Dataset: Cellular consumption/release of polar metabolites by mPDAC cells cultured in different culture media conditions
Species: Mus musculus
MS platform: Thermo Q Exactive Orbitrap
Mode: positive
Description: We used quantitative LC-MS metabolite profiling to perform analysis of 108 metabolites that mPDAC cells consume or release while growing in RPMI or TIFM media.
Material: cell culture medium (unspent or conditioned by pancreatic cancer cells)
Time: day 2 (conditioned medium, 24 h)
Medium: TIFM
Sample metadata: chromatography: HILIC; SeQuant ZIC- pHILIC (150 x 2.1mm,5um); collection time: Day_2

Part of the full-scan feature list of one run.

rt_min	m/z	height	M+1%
5.48	234.078	7.6e5	9
5.48	167.084	6.5e5	-
5.48	128.108	5.0e5	-
5.48	137.083	1.8e5	-
5.48	77.039	1.6e5	-
5.48	504.426	1.6e5	-
5.48	198.113	9.9e4	-
5.48	865.321	9.7e4	-
5.48	247.141	9.6e4	-
5.48	459.286	9.6e4	-
5.48	298.115	9.5e4	-
5.48	163.108	8.8e4	-
5.48	300.202	8.3e4	-
5.48	170.129	7.3e4	-
5.48	241.145	6.5e4	-
5.48	94.786	6.3e4	-
5.48	395.816	6.1e4	-
5.50	132.066	4.2e5	-
5.50	289.042	2.7e5	-
5.50	245.078	1.9e5	-
5.50	449.011	1.2e5	-
5.50	680.480	1.1e5	-
5.50	90.055	1.1e5	-
5.50	115.087	9.0e4	-
5.50	184.109	8.9e4	-
5.50	326.197	7.9e4	-
5.50	216.144	7.4e4	-
5.50	232.648	6.0e4	-
5.50	89.079	5.3e4	-
5.50	98.849	5.1e4	-
5.52	332.171	1.1e5	-
5.52	204.107	9.5e4	-
5.52	263.136	8.9e4	-
5.52	512.418	7.6e4	-
5.52	157.170	7.4e4	-
5.54	237.137	1.8e5	-
5.54	336.327	1.5e5	-
5.54	176.092	1.1e5	-
5.54	213.124	8.3e4	-
5.54	271.361	7.6e4	-
5.54	548.300	6.2e4	-
5.54	138.092	4.3e4	-
5.56	342.203	1.5e5	-
5.56	210.088	9.8e4	-
5.56	330.203	8.7e4	-
5.56	138.066	6.8e4	-
5.56	247.167	6.5e4	-
5.56	180.102	5.4e4	-
5.56	174.150	5.2e4	-
5.56	213.114	5.0e4	-
5.58	165.076	6.0e5	-
5.58	187.058	1.7e5	-
5.58	186.088	1.7e5	-
5.58	187.108	6.2e4	-
5.58	173.093	5.9e4	-
5.60	184.118	2.2e5	-
5.60	158.082	1.2e5	-
5.60	128.071	6.6e4	-
5.60	231.125	6.1e4	-
5.60	408.369	5.8e4	-
5.60	200.129	5.5e4	-
5.60	205.119	5.1e4	-
5.60	283.166	4.9e4	-
5.62	261.122	3.1e5	-
5.62	145.118	1.7e5	-
5.62	192.144	1.3e5	-
5.62	302.148	7.3e4	-
5.62	570.458	4.6e4	-
5.64	189.074	7.1e5	-
5.64	136.043	7.7e4	-
5.64	512.505	4.2e4	-
5.64	216.124	3.9e4	-
5.66	215.049	1.4e5	-
5.66	164.092	7.7e4	-
5.66	315.167	6.3e4	-
5.66	211.170	5.2e4	-
5.66	281.169	4.6e4	-
5.68	185.093	2.6e5	-
5.68	233.112	1.9e5	-
5.68	177.124	1.1e5	-
5.68	262.125	7.8e4	-
5.68	145.986	5.2e4	-
5.70	307.142	1.7e5	-
5.70	159.509	1.6e5	-
5.70	230.140	1.5e5	-
5.70	213.160	1.1e5	-
5.70	149.083	1.1e5	-
5.72	211.130	7.1e5	-
5.72	119.035	1.2e5	-
5.74	216.135	1.9e5	-
5.74	188.463	6.8e4	-
5.76	274.142	5.3e5	-
5.76	345.088	4.3e5	-
5.76	135.067	1.4e5	-
5.78	245.127	3.9e5	-
5.78	189.089	2.6e5	-
5.78	110.035	1.8e5	-
5.78	146.082	1.5e5	-
5.78	475.384	1.3e5	-
5.80	112.051	8.0e5	-
